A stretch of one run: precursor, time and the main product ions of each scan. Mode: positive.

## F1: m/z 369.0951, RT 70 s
69.0334 | 335
94.9788 | 430
94.9906 | 192
98.9762 | 775
106.0644 | 639
110.9744 | 406
113.9408 | 607
114.9468 | 481
123.0737 | 502
127.0742 | 920
140.0670 | 823
184.0640 | 999
236.0310 | 144
238.1381 | 290

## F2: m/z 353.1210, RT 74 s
85.0273 | 231
85.0482 | 38
85.0634 | 116
108.0444 | 21
114.8695 | 35
136.0759 | 127
143.0163 | 164
153.1244 | 81
164.0660 | 80
174.0882 | 39
232.9970 | 119
272.0864 | 28
335.1076 | 45
353.1212 | 999

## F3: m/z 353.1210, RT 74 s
55.0159 | 678
68.9641 | 999
84.0888 | 559
92.0479 | 742
95.0841 | 409
110.9744 | 875
126.9455 | 330
132.9780 | 285
133.0288 | 401
138.0524 | 255
141.1010 | 644
193.0959 | 209
227.0793 | 695
256.0180 | 342

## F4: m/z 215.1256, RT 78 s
43.0165 | 529
78.0409 | 187
91.0496 | 157
92.8983 | 577
92.9314 | 35
94.0645 | 760
94.1009 | 73
98.9736 | 987
99.0037 | 124
99.0268 | 35
101.9719 | 999
102.0215 | 33
105.0688 | 555
168.1703 | 114

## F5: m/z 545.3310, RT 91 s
115.0536 | 34
135.0800 | 24
147.1142 | 31
201.1100 | 31
247.0461 | 25
271.0782 | 26
339.0861 | 117
352.1589 | 31
363.1181 | 32
371.0841 | 28
383.1119 | 379
384.1127 | 105
513.2056 | 35
545.3298 | 999

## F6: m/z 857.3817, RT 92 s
138.0912 | 107
420.1955 | 58
422.2066 | 90
454.2289 | 125
477.2110 | 77
482.2285 | 61
497.2169 | 114
498.2232 | 999
499.2263 | 87
587.2808 | 58
619.3129 | 71
663.3019 | 254
677.2453 | 79
677.2675 | 68

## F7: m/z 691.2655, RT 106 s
474.1664 | 120
490.1970 | 178
513.1777 | 464
524.2021 | 289
540.2327 | 147
541.2075 | 192
555.1884 | 122
600.2195 | 196
614.2377 | 130
659.2332 | 295
660.2432 | 553
661.2462 | 114
673.2501 | 322
691.2616 | 999

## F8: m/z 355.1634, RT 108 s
81.0332 | 791
90.0430 | 425
93.0689 | 975
107.0480 | 952
109.9244 | 150
131.0836 | 484
147.0788 | 839
152.0690 | 167
162.0231 | 999
162.0498 | 192
174.0542 | 996
188.0671 | 252
202.0224 | 600
242.2839 | 634

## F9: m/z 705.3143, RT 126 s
504.2120 | 43
538.2175 | 15
552.2319 | 35
553.2416 | 66
554.2497 | 382
554.3357 | 12
555.2513 | 22
641.2599 | 299
642.2637 | 13
673.2485 | 19
673.2875 | 106
674.2865 | 15
687.2957 | 12
705.3136 | 999

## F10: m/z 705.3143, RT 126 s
152.1059 | 92
460.1854 | 83
476.2200 | 85
488.1809 | 390
503.2054 | 87
504.2127 | 999
505.2186 | 84
522.2237 | 126
536.2396 | 158
538.2186 | 536
553.2427 | 191
554.2512 | 308
591.2247 | 86
641.2596 | 98

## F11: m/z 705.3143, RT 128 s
330.1821 | 17
464.1493 | 17
504.2123 | 35
549.7674 | 16
552.2361 | 40
553.2432 | 44
554.2499 | 451
555.2515 | 34
630.2103 | 17
641.2603 | 257
642.2625 | 32
673.2844 | 106
687.2665 | 33
705.3136 | 999

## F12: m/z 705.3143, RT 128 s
253.1350 | 68
460.1833 | 105
488.1802 | 431
489.1870 | 75
494.2271 | 92
503.2029 | 86
504.2133 | 999
510.2246 | 63
522.2249 | 74
536.2398 | 63
538.2183 | 270
553.2435 | 173
554.2516 | 171
641.2616 | 148

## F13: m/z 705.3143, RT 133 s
421.1359 | 8
504.2117 | 24
552.2344 | 22
553.2400 | 62
554.2488 | 399
554.3661 | 9
555.2492 | 10
629.2548 | 9
641.2596 | 84
655.2311 | 9
673.2853 | 53
687.2632 | 10
687.2843 | 10
705.3120 | 999

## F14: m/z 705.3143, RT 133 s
152.0708 | 65
152.1068 | 121
460.1852 | 168
476.2178 | 187
488.1807 | 480
494.2257 | 114
504.2125 | 999
521.2148 | 69
536.2407 | 114
538.2179 | 908
539.2230 | 93
553.2423 | 325
554.2484 | 538
641.2597 | 134

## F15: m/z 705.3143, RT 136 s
504.2133 | 16
536.2352 | 6
538.2175 | 5
552.2333 | 30
553.2396 | 112
554.2484 | 521
555.2529 | 22
641.2590 | 179
642.2609 | 6
673.2867 | 85
705.3121 | 999

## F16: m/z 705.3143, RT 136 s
504.2122 | 130
536.2380 | 27
538.2164 | 41
552.2325 | 65
553.2411 | 346
554.2490 | 999
555.2515 | 42
591.2239 | 11
623.2487 | 21
641.2592 | 347
641.3801 | 10
642.2635 | 15
673.2855 | 83
705.3105 | 32

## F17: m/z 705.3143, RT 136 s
152.1064 | 137
460.1859 | 152
476.2172 | 76
488.1805 | 504
489.1847 | 47
494.2267 | 95
503.2037 | 101
504.2125 | 999
536.2383 | 125
538.2179 | 665
539.2249 | 62
553.2415 | 271
554.2480 | 316
641.2601 | 66

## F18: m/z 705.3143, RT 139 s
460.1853 | 183
476.2174 | 104
488.1810 | 428
494.2277 | 159
504.2121 | 999
538.2170 | 828
539.2250 | 96
552.2316 | 107
553.2422 | 175
554.2489 | 464
563.2281 | 94
591.2182 | 118
623.2491 | 167
641.2590 | 127

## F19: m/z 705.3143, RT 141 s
504.2122 | 31
536.2381 | 16
552.2335 | 103
553.2401 | 97
554.2505 | 464
555.2551 | 16
598.2531 | 9
641.2607 | 683
641.3844 | 17
642.2612 | 52
655.2792 | 10
673.2859 | 227
674.2941 | 9
705.3132 | 999

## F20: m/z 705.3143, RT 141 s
152.1063 | 172
460.1878 | 159
488.1807 | 512
494.2283 | 96
503.2063 | 139
504.2131 | 999
521.2166 | 96
536.2395 | 166
538.2179 | 761
539.2278 | 189
552.2340 | 159
553.2418 | 270
554.2509 | 324
641.2592 | 292

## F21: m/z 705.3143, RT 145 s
504.2126 | 203
538.2156 | 46
552.2333 | 155
553.2415 | 434
554.2488 | 999
555.2546 | 38
591.2257 | 38
623.2512 | 75
641.2596 | 759
642.2638 | 70
655.2749 | 34
673.2477 | 36
673.2881 | 196
705.3076 | 105

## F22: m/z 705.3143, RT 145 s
253.1355 | 135
460.1857 | 195
476.2143 | 111
488.1824 | 395
504.2124 | 999
505.2161 | 117
536.2345 | 212
538.2172 | 678
549.2142 | 122
552.2341 | 215
553.2413 | 228
554.2509 | 259
591.2211 | 123
641.2587 | 395

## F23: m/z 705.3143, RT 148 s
488.1836 | 138
502.1952 | 161
503.2065 | 130
504.2127 | 999
531.2033 | 145
538.2177 | 414
539.2306 | 203
552.2339 | 146
553.2413 | 248
554.2513 | 273
563.2293 | 212
581.2391 | 183
623.2510 | 152
641.2594 | 568

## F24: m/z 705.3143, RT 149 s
215.1064 | 19
329.1731 | 22
543.3665 | 21
552.2349 | 90
553.2410 | 33
554.2504 | 412
593.4461 | 20
641.2605 | 787
641.3560 | 20
642.2604 | 39
643.3069 | 21
673.2873 | 302
687.2680 | 23
705.3121 | 999

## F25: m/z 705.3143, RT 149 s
361.1982 | 37
504.2133 | 57
508.2374 | 26
536.2390 | 35
538.2162 | 39
552.2336 | 75
553.2408 | 193
554.2490 | 584
591.2223 | 48
623.2471 | 28
641.2602 | 999
642.2692 | 46
673.2867 | 118
705.3107 | 111

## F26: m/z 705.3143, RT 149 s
253.1349 | 182
476.2154 | 217
488.1788 | 365
504.2118 | 999
505.2205 | 162
538.2194 | 413
540.2300 | 177
552.2302 | 365
554.2484 | 438
555.2220 | 271
563.2293 | 182
581.2390 | 265
623.2481 | 344
641.2590 | 639

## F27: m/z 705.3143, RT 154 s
261.1120 | 10
552.2313 | 21
553.2402 | 50
554.2488 | 349
555.2515 | 9
622.3879 | 9
623.2480 | 14
641.2589 | 211
656.2414 | 9
673.2840 | 95
677.2140 | 9
687.2668 | 16
687.2941 | 11
705.3131 | 999

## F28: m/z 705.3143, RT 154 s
270.1362 | 65
460.1863 | 80
476.2163 | 95
488.1806 | 249
494.2292 | 82
504.2134 | 999
522.2224 | 83
536.2366 | 109
538.2169 | 360
539.2300 | 66
552.2316 | 88
553.2424 | 261
554.2511 | 306
641.2620 | 190

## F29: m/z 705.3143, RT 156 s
460.1860 | 109
476.2181 | 112
488.1813 | 253
504.2122 | 999
505.2197 | 80
522.2239 | 99
536.2392 | 89
538.2181 | 416
539.2277 | 98
553.2410 | 130
554.2490 | 190
563.2281 | 71
591.2203 | 68
641.2603 | 240

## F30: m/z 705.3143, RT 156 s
371.1822 | 5
504.2139 | 23
505.2164 | 6
523.1176 | 5
536.2388 | 9
552.2335 | 13
553.2429 | 46
554.2507 | 290
555.2550 | 9
641.2624 | 247
641.5536 | 6
642.2598 | 14
673.2872 | 87
705.3143 | 999

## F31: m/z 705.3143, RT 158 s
504.2119 | 285
536.2419 | 37
538.2196 | 39
552.2340 | 98
553.2416 | 183
554.2490 | 999
554.3360 | 25
554.4717 | 22
555.2521 | 63
623.2482 | 79
641.2594 | 629
642.2608 | 32
673.2842 | 141
705.3091 | 144

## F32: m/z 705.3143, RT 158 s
152.0682 | 56
152.1066 | 74
488.1801 | 174
504.2124 | 999
522.2224 | 75
536.2368 | 54
538.2170 | 287
539.2283 | 72
549.2136 | 55
553.2435 | 108
554.2500 | 239
563.2279 | 91
591.2210 | 77
641.2604 | 244

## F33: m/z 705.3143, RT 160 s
504.2125 | 451
522.2236 | 22
536.2388 | 58
552.2344 | 80
553.2415 | 197
554.2506 | 999
554.3674 | 23
555.2527 | 59
591.2227 | 33
623.2530 | 40
641.2601 | 517
642.2682 | 24
673.2863 | 77
705.3106 | 97

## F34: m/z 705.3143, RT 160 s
152.1076 | 52
460.1851 | 94
476.2178 | 77
488.1825 | 172
494.2287 | 94
504.2131 | 999
505.2186 | 62
522.2237 | 89
536.2390 | 59
538.2189 | 201
539.2275 | 57
553.2443 | 103
554.2510 | 186
641.2595 | 101

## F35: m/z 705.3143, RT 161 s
488.1830 | 8
504.2095 | 58
552.2334 | 27
553.2404 | 27
554.2500 | 450
554.3658 | 10
554.6892 | 9
555.2498 | 19
591.2191 | 9
623.2504 | 8
641.2611 | 222
673.2865 | 73
687.2966 | 15
705.3134 | 999

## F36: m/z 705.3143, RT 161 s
416.1586 | 56
460.1845 | 71
476.2173 | 91
488.1830 | 244
494.2288 | 84
504.2139 | 999
522.2242 | 50
536.2404 | 109
538.2186 | 264
539.2288 | 78
553.2398 | 111
554.2494 | 219
591.2233 | 49
641.2615 | 115

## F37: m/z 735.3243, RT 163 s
552.2339 | 149
582.2463 | 33
583.2108 | 28
583.2506 | 87
584.2594 | 295
639.2444 | 645
640.2508 | 69
671.2710 | 743
672.2681 | 52
685.2742 | 36
703.2961 | 183
717.2776 | 75
718.2806 | 28
735.3212 | 999

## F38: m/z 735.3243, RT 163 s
540.2650 | 38
551.2242 | 42
552.2357 | 212
583.2544 | 136
584.2592 | 302
612.2574 | 43
621.2328 | 31
639.2451 | 999
640.2497 | 101
667.2427 | 27
671.2701 | 416
703.2578 | 52
703.2925 | 66
717.2824 | 105

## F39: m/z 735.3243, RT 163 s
297.1586 | 265
405.1642 | 177
458.1729 | 177
508.2078 | 295
520.2047 | 317
536.2025 | 999
537.2159 | 352
551.2262 | 627
552.2343 | 685
579.2228 | 387
583.2504 | 209
597.2310 | 255
607.2198 | 168
639.2454 | 653

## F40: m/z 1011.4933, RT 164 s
83.0093 | 39
111.0048 | 17
111.0412 | 162
157.1005 | 14
179.0824 | 142
249.0886 | 213
267.0986 | 89
267.1348 | 101
327.1565 | 926
328.1600 | 34
355.1512 | 205
415.1723 | 91
517.2411 | 999
518.2440 | 38

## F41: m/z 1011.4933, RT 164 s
83.0098 | 352
111.0041 | 102
111.0412 | 999
111.0952 | 38
157.1007 | 259
179.0832 | 716
179.1493 | 26
239.1034 | 88
249.0889 | 888
267.0988 | 165
267.1347 | 90
327.1568 | 619
355.1508 | 97
415.1711 | 36

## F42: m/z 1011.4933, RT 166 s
111.0407 | 29
179.0823 | 13
267.1342 | 21
327.1559 | 129
355.1523 | 50
415.1713 | 19
517.2405 | 999
517.3548 | 26
517.3842 | 11
517.5483 | 13
518.2464 | 15
1011.4934 | 200

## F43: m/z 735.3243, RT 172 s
552.2328 | 163
582.2462 | 63
583.2538 | 22
584.2589 | 152
612.2584 | 21
639.2435 | 421
671.2711 | 999
672.2733 | 44
694.2408 | 21
703.2963 | 413
704.2971 | 33
717.2746 | 23
717.3000 | 41
735.3213 | 544

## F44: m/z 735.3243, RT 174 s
552.2330 | 75
553.2352 | 9
582.2448 | 57
583.2522 | 75
584.2592 | 246
585.2693 | 11
639.2440 | 322
640.2449 | 11
671.2704 | 388
672.2756 | 27
703.2955 | 263
704.3023 | 30
717.2756 | 16
735.3241 | 999

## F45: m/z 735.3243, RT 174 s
287.1371 | 52
536.2014 | 53
551.2264 | 84
552.2333 | 410
582.2429 | 176
583.2512 | 412
584.2599 | 718
585.2629 | 46
639.2444 | 999
640.2482 | 85
671.2706 | 684
672.2725 | 51
703.2952 | 272
735.3158 | 54

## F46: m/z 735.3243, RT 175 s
552.2336 | 73
553.2416 | 9
582.2452 | 41
583.2524 | 93
584.2600 | 229
585.2664 | 11
639.2441 | 205
640.2490 | 17
671.2711 | 338
672.2751 | 20
703.2957 | 189
704.2972 | 10
717.2776 | 15
735.3234 | 999

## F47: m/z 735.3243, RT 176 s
297.1613 | 10
552.2352 | 69
582.2440 | 48
583.2515 | 93
584.2598 | 281
639.2445 | 242
640.2427 | 20
671.2709 | 352
672.2717 | 41
703.2968 | 245
704.3005 | 8
717.2731 | 42
718.2768 | 10
735.3237 | 999

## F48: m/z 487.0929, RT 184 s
45.0344 | 947
146.0712 | 91
150.9448 | 999
150.9781 | 115
151.1181 | 155
171.1133 | 164
174.0461 | 162
186.2211 | 770
187.0620 | 458
239.1767 | 342
271.2088 | 73
283.0478 | 657
320.0886 | 168
354.0274 | 47

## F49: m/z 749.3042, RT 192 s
237.1380 | 66
253.1335 | 61
255.1487 | 57
265.1324 | 57
268.1579 | 46
269.1642 | 105
271.1783 | 124
281.1282 | 49
295.1438 | 151
296.1503 | 75
297.1598 | 999
327.0602 | 62
607.2195 | 68
639.2440 | 51

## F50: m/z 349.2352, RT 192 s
89.0383 | 999
89.0876 | 36
147.4172 | 594
149.2792 | 490
158.0751 | 745

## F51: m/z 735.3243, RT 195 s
271.1422 | 220
458.1700 | 350
479.2060 | 155
508.2021 | 143
508.2429 | 178
520.2059 | 289
536.2010 | 780
537.2070 | 385
551.2250 | 632
552.2333 | 999
579.2233 | 173
597.2336 | 453
612.2568 | 139
639.2427 | 919

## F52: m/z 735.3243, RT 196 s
271.1434 | 999
272.1516 | 463
273.1589 | 237
285.1601 | 104
551.2250 | 105
552.2344 | 997
583.2481 | 77
584.2589 | 383
612.2578 | 93
627.2781 | 100
639.2427 | 804
640.2495 | 127
671.2701 | 790
703.2925 | 200

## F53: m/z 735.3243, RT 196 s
241.0974 | 248
242.1053 | 175
243.1127 | 209
257.1270 | 185
271.1434 | 999
272.1518 | 574
287.1400 | 181
458.1694 | 253
536.2023 | 473
537.2116 | 322
551.2249 | 359
552.2352 | 537
597.2358 | 212
639.2479 | 271

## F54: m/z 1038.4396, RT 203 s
83.0486 | 24
193.0834 | 38
195.0996 | 40
291.1225 | 61
292.1256 | 19
429.1508 | 13
431.1641 | 24
529.2043 | 398
530.2073 | 339
531.2200 | 999
531.3354 | 29
532.2225 | 399

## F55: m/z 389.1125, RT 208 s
73.0462 | 17
149.0447 | 455
149.1062 | 15
150.0443 | 15
167.0548 | 43
207.0325 | 117
223.0637 | 999
224.0645 | 38
266.9985 | 17
281.0515 | 430
282.0528 | 19
297.0828 | 236
355.0700 | 117
371.1007 | 25

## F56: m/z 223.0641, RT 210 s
45.0147 | 161
56.9412 | 160
61.0100 | 207
73.0463 | 915
75.0264 | 150
82.0355 | 168
118.9980 | 488
133.0138 | 651
160.9540 | 220
162.9684 | 253
164.9877 | 642
175.9768 | 266
189.0212 | 186
190.9994 | 999

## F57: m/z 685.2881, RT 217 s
253.1335 | 127
298.3103 | 137
400.1653 | 236
515.2061 | 91
523.2347 | 96
543.2017 | 238
547.2331 | 182
551.2267 | 125
565.2411 | 120
571.1978 | 151
575.2287 | 999
576.2360 | 94
603.2242 | 539
635.2462 | 179

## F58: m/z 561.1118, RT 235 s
87.0429 | 689
87.0616 | 125
95.0920 | 111
171.1095 | 356
207.1026 | 176
231.1221 | 434
237.1471 | 161
269.9940 | 500
271.1439 | 136
282.0490 | 291
285.0506 | 163
425.2216 | 299
559.4155 | 114
561.1111 | 999

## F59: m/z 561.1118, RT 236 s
73.0464 | 577
93.0695 | 380
131.0831 | 729
203.0032 | 237
211.0226 | 999
251.0930 | 181
267.0150 | 958
291.7518 | 215
357.1761 | 430
389.1720 | 478
457.2795 | 957
472.2057 | 220
493.2343 | 516
561.1145 | 499

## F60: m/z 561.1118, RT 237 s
283.1488 | 13
351.2513 | 6
557.9765 | 6
561.1101 | 999

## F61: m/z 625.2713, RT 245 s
420.2305 | 999
421.2366 | 409
460.2262 | 252
462.2034 | 323
465.2302 | 558
475.2118 | 494
476.2228 | 260
477.2290 | 658
503.2426 | 280
521.2188 | 650
536.2407 | 258
552.2720 | 671
579.2979 | 262
581.3118 | 774

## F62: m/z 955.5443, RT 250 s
555.1893 | 161
556.1887 | 43
572.1879 | 89
609.1973 | 38
617.2248 | 60
618.2293 | 27
627.2086 | 355
628.2139 | 28
635.2350 | 575
645.2199 | 220
677.2465 | 999
678.2479 | 103
895.5196 | 132
955.5423 | 48

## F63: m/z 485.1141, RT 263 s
73.0473 | 999
91.0535 | 621
109.1005 | 490
186.8888 | 191
208.0301 | 603
209.0265 | 728
210.0297 | 866
212.0296 | 324
268.0146 | 509
269.0089 | 481
281.0453 | 317
369.1291 | 371
419.1647 | 231
485.1094 | 663

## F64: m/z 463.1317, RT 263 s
149.0444 | 215
167.0546 | 46
207.0317 | 56
223.0634 | 999
224.0641 | 28
266.9986 | 30
281.0509 | 648
282.0514 | 34
297.0821 | 654
341.0176 | 55
355.0696 | 346
371.1010 | 288
429.0872 | 62
445.1181 | 26

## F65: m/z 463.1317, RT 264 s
73.0463 | 37
149.0448 | 277
167.0560 | 42
207.0319 | 75
223.0637 | 999
266.9991 | 28
281.0512 | 671
282.0523 | 31
297.0825 | 679
341.0179 | 49
355.0703 | 310
371.1017 | 320
429.0892 | 73
445.1206 | 40

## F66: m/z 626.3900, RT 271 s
421.2336 | 174
452.2159 | 471
466.2318 | 440
467.2384 | 257
493.2170 | 162
494.2627 | 501
495.2699 | 202
504.2474 | 424
522.2573 | 463
524.2363 | 308
538.2535 | 365
539.2604 | 999
548.2363 | 243
566.2471 | 638

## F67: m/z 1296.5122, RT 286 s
298.3128 | 29
659.2455 | 848
660.0372 | 16
660.2502 | 999
660.3685 | 28
660.4138 | 17
660.7070 | 14
660.8889 | 18
660.9177 | 16
660.9708 | 15
661.2586 | 16
661.2909 | 15
662.2792 | 15
1296.5088 | 372

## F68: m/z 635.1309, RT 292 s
270.1227 | 48
304.1169 | 73
321.1296 | 76
387.1594 | 69
396.1759 | 42
406.6933 | 42
477.1886 | 49
501.0830 | 67
501.1885 | 48
516.2175 | 143
559.2112 | 44
575.2267 | 91
576.2324 | 54
635.1302 | 999

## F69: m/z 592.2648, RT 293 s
431.1842 | 59
445.2344 | 45
447.2180 | 48
460.2271 | 182
461.2310 | 190
487.2458 | 54
488.2516 | 268
505.2211 | 102
505.2537 | 58
516.2468 | 53
532.2419 | 297
533.2534 | 999
565.2789 | 76
592.2623 | 663

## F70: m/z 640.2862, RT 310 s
465.2282 | 57
466.2330 | 171
478.2682 | 35
480.2503 | 61
481.2561 | 97
493.2220 | 39
504.2482 | 122
522.2573 | 111
532.2421 | 45
548.2376 | 37
565.2429 | 65
566.2484 | 999
581.2725 | 44
640.2824 | 42

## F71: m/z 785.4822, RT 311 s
223.0609 | 7
785.4821 | 999

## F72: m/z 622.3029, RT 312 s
315.1884 | 12
457.2533 | 9
476.2154 | 17
476.2420 | 16
506.3484 | 8
549.2642 | 10
562.2527 | 46
563.2897 | 181
564.2900 | 42
590.2149 | 13
591.2606 | 8
598.2615 | 9
605.2309 | 14
622.3016 | 999

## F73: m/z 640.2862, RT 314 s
421.2338 | 151
466.2318 | 109
476.2173 | 91
478.2315 | 91
493.2169 | 169
493.2489 | 105
504.2448 | 114
522.2208 | 185
522.2543 | 103
536.2723 | 100
538.2512 | 294
566.2467 | 999
596.2938 | 218
640.2804 | 111

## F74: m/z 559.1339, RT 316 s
73.0467 | 153
74.0495 | 77
185.1311 | 65
202.9764 | 55
209.0267 | 87
210.0269 | 92
225.0604 | 55
265.0218 | 53
266.9992 | 62
268.9980 | 72
282.0495 | 51
283.0441 | 67
284.0465 | 109
559.1330 | 999

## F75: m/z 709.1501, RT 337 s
119.0858 | 344
134.1027 | 126
134.9809 | 591
135.0014 | 93
135.1333 | 91
229.1175 | 219
341.3020 | 152
485.1040 | 212
521.3568 | 99
522.1875 | 130
551.2697 | 91
641.2597 | 97
667.0054 | 153
709.1443 | 999

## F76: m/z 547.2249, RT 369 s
193.0183 | 71
223.0642 | 999
233.1378 | 207
235.0608 | 71
253.0197 | 72
281.0511 | 123
307.1572 | 976
323.0997 | 86
355.0709 | 284
356.0710 | 74
365.1461 | 81
371.1019 | 617
381.1777 | 557
455.1946 | 134

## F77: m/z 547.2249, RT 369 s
177.0760 | 113
179.0005 | 86
193.0159 | 353
207.0324 | 120
223.0635 | 940
224.0651 | 151
253.0190 | 205
266.9977 | 82
267.0351 | 70
281.0510 | 295
307.1581 | 999
309.0813 | 104
355.0705 | 467
381.1781 | 75

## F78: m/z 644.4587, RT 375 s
55.0523 | 39
161.0974 | 23
292.1558 | 24
333.2018 | 97
334.1247 | 24
334.2062 | 147
389.2296 | 98
390.2312 | 104
483.2112 | 24
513.2252 | 39
562.3816 | 79
595.2363 | 32
613.2424 | 31
644.4575 | 999

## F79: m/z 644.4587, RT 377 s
45.0323 | 40
85.0270 | 48
216.1085 | 40
235.1295 | 52
291.1531 | 36
314.2762 | 34
331.1870 | 100
333.2022 | 139
334.2075 | 262
389.2328 | 60
506.3570 | 27
532.3679 | 38
555.2512 | 25
644.4576 | 999

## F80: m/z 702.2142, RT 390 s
73.0453 | 203
88.0745 | 105
223.0603 | 274
224.0625 | 126
266.9985 | 170
281.0521 | 112
281.9571 | 116
297.0801 | 440
355.0357 | 112
355.0722 | 999
371.1003 | 739
429.0875 | 754
445.1202 | 379
504.1034 | 115

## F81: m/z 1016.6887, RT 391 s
60.0439 | 759
60.0735 | 45
60.0844 | 23
101.0710 | 44
102.0730 | 279
102.0908 | 999
102.1403 | 45
386.4775 | 10
515.3534 | 25
686.2895 | 41
907.8274 | 24
1010.9028 | 44
1016.6854 | 609

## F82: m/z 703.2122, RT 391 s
103.0953 | 194
223.0611 | 267
297.0843 | 138
298.0851 | 114
370.3148 | 89
371.0972 | 229
372.1022 | 835
372.1554 | 89
427.1629 | 138
430.0896 | 420
445.1230 | 679
446.1238 | 589
668.1772 | 368
703.2133 | 999

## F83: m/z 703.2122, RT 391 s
101.0706 | 99
147.0672 | 196
223.0656 | 283
282.0519 | 193
297.0834 | 144
355.0680 | 648
356.0685 | 82
371.1034 | 431
372.1008 | 999
430.0815 | 82
445.1240 | 139
445.7584 | 99
446.1220 | 284
504.1021 | 170

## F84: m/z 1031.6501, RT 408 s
102.0920 | 303
730.9050 | 54
734.3159 | 88
869.5108 | 238
869.5927 | 25
990.5327 | 54
997.4391 | 41
1031.6422 | 999

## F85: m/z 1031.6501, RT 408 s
60.0436 | 999
60.0799 | 34
210.7589 | 79
519.7853 | 170
703.3885 | 236
1031.6367 | 167

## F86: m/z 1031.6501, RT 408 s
127.0393 | 673
259.1308 | 184
271.2859 | 127
282.1814 | 615
342.9979 | 58
461.2885 | 87
582.1762 | 114
582.3600 | 105
591.4493 | 409
820.7437 | 161
865.3994 | 198
960.9877 | 277
961.0643 | 26
1031.6565 | 999

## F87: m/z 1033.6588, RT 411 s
88.9811 | 243
337.2628 | 324
581.5110 | 277
752.4733 | 312
756.4321 | 346
837.5174 | 316
905.5643 | 224
906.5682 | 198
907.5529 | 198
946.6167 | 610
947.5795 | 219
987.6183 | 999
1015.6535 | 542
1033.6627 | 811

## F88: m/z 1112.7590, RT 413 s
60.0431 | 373
60.0804 | 16
102.0902 | 564
102.1264 | 21
102.9139 | 31
103.9464 | 21
461.3214 | 39
1105.6747 | 11
1105.8827 | 13
1105.9619 | 14
1108.2616 | 16
1112.7566 | 999

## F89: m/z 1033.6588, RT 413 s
617.3643 | 99
737.4244 | 80
851.5187 | 20
863.5302 | 39
866.5497 | 136
880.5624 | 65
905.5724 | 19
947.5933 | 120
948.5920 | 82
958.6022 | 27
988.0880 | 20
1001.5845 | 35
1005.6072 | 30
1033.6582 | 999

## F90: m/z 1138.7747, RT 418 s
60.0425 | 251
60.0779 | 5
101.0703 | 187
101.1021 | 14
101.1227 | 10
102.0906 | 42
307.2233 | 61
307.2419 | 23
582.0029 | 19
716.6736 | 31
737.5510 | 10
1136.0660 | 20
1138.7732 | 999

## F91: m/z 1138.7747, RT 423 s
60.0429 | 893
60.0679 | 34
101.0682 | 645
102.0753 | 159
102.0917 | 999
102.1296 | 46
539.4227 | 28
543.8736 | 79
615.4149 | 368
752.5309 | 208
758.4359 | 59
980.8636 | 31
1047.5386 | 74
1138.7598 | 123

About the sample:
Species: Thapsia garganica
Preparation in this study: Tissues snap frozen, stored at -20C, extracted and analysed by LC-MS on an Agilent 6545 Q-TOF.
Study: Thapsia Chemical Defense
